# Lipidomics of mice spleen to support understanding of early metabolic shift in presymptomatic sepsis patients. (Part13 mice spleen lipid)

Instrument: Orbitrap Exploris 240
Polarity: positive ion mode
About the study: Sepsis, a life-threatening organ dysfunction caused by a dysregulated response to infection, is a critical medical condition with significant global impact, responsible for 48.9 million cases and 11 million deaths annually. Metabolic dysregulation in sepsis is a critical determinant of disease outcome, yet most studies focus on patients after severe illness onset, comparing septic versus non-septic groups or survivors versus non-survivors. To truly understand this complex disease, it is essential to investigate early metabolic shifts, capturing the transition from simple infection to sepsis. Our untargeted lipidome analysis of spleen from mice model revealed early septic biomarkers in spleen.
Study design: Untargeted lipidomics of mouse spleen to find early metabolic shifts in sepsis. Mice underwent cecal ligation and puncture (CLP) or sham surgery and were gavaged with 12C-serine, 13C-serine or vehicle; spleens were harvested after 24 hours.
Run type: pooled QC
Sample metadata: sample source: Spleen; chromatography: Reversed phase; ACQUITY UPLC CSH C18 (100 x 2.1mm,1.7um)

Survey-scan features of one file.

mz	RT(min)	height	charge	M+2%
225.043	12.58	6.1e5	-	-
463.131	12.58	6.0e5	-	-
894.115	12.58	4.9e5	-	-
892.391	12.59	3.1e6	1	62
203.086	12.59	1.7e6	-	-
833.653	12.59	7.2e5	-	-
308.026	12.59	7.0e5	-	-
933.324	12.60	1.8e6	-	-
268.978	12.60	1.7e6	-	-
877.275	12.60	8.5e5	1	-
777.233	12.60	6.8e5	-	-
1067.133	12.60	6.1e5	-	-
357.067	12.60	6.0e5	-	-
223.578	12.60	5.0e5	-	-
754.574	12.61	2.5e6	1	16
359.029	12.61	1.9e6	1	25
915.230	12.61	1.7e6	1	33
1075.234	12.61	1.2e6	1	-
429.089	12.61	9.1e5	1	-
1089.251	12.61	7.6e5	-	-
729.564	12.61	6.7e5	-	-
944.309	12.61	5.4e5	-	-
634.542	12.61	4.9e5	-	-
935.348	12.62	3.9e6	1	45
893.207	12.62	2.7e6	1	-
919.310	12.62	1.9e6	-	-
893.448	12.62	1.2e6	-	-
356.070	12.62	1.1e6	-	-
832.242	12.62	7.1e5	-	-
415.037	12.62	6.6e5	1	-
814.678	12.62	5.9e5	-	-
908.302	12.62	5.8e5	-	-
819.214	12.62	5.0e5	-	-
1100.265	12.64	4.9e6	1	109
816.215	12.64	3.5e6	1	-
299.062	12.64	2.5e6	1	-
1072.235	12.64	1.5e6	1	90
1086.247	12.64	9.7e5	-	-
445.120	12.64	9.4e5	-	-
446.120	12.64	5.2e5	-	-
728.558	12.65	1.4e6	-	-
893.150	12.65	1.2e6	1	-
285.010	12.65	1.1e6	-	-
1029.177	12.65	7.5e5	-	-
1065.136	12.65	7.3e5	1	-
1028.176	12.65	7.0e5	-	-
223.328	12.65	5.4e5	-	-
901.295	12.65	5.0e5	-	-
906.315	12.66	1.0e6	1	-
918.311	12.66	8.0e5	-	-
879.274	12.66	5.5e5	-	-
1027.177	12.66	5.3e5	-	-
281.051	12.66	5.1e5	-	-
943.305	12.66	4.9e5	-	-
813.675	12.67	2.4e6	-	-
1087.249	12.67	8.8e5	1	-
810.598	12.67	6.1e5	-	-
1068.128	12.67	5.0e5	-	-
834.219	12.68	5.8e5	-	-
785.654	12.70	1.2e6	1	-
964.302	12.71	5.4e6	1	83
937.270	12.71	9.6e5	-	-
936.270	12.71	7.8e5	-	-
780.590	12.78	5.8e5	1	-
990.237	12.84	2.7e6	-	-
1011.252	12.84	1.7e6	-	-
990.187	12.84	1.6e6	-	-
742.196	12.85	5.8e6	-	-
950.202	12.85	5.6e5	1	-
1025.263	12.85	5.2e5	-	-
1010.253	12.87	1.4e6	-	-
743.194	12.89	4.6e6	1	22
991.240	12.90	5.5e5	-	-
846.310	12.91	8.3e5	1	63
796.585	12.92	6.9e6	1	17
818.565	12.94	5.0e5	1	-
670.266	12.96	6.7e5	1	-
668.263	12.99	1.8e6	1	-
566.551	13.03	1.3e6	1	-
548.540	13.03	7.6e5	1	-
639.640	13.04	5.1e5	-	-
588.533	13.04	4.9e5	-	-
864.648	13.05	1.7e6	1	16
838.633	13.06	1.3e6	1	-
1026.283	13.07	6.7e6	1	95
1005.167	13.07	4.5e6	1	92
991.185	13.07	4.3e6	1	34
990.191	13.07	3.9e6	-	-
989.187	13.07	3.0e6	-	-
1010.326	13.07	1.4e6	1	75
985.372	13.07	5.1e5	-	-
967.211	13.08	3.6e6	-	-
877.160	13.08	1.4e6	1	78
1050.154	13.08	7.2e5	-	-
968.210	13.09	4.1e6	1	57
1086.249	13.09	1.8e6	-	-
1102.266	13.10	7.3e6	-	-
1100.266	13.10	7.2e6	-	-
1072.234	13.10	6.7e6	1	94
814.633	13.10	4.0e6	1	16
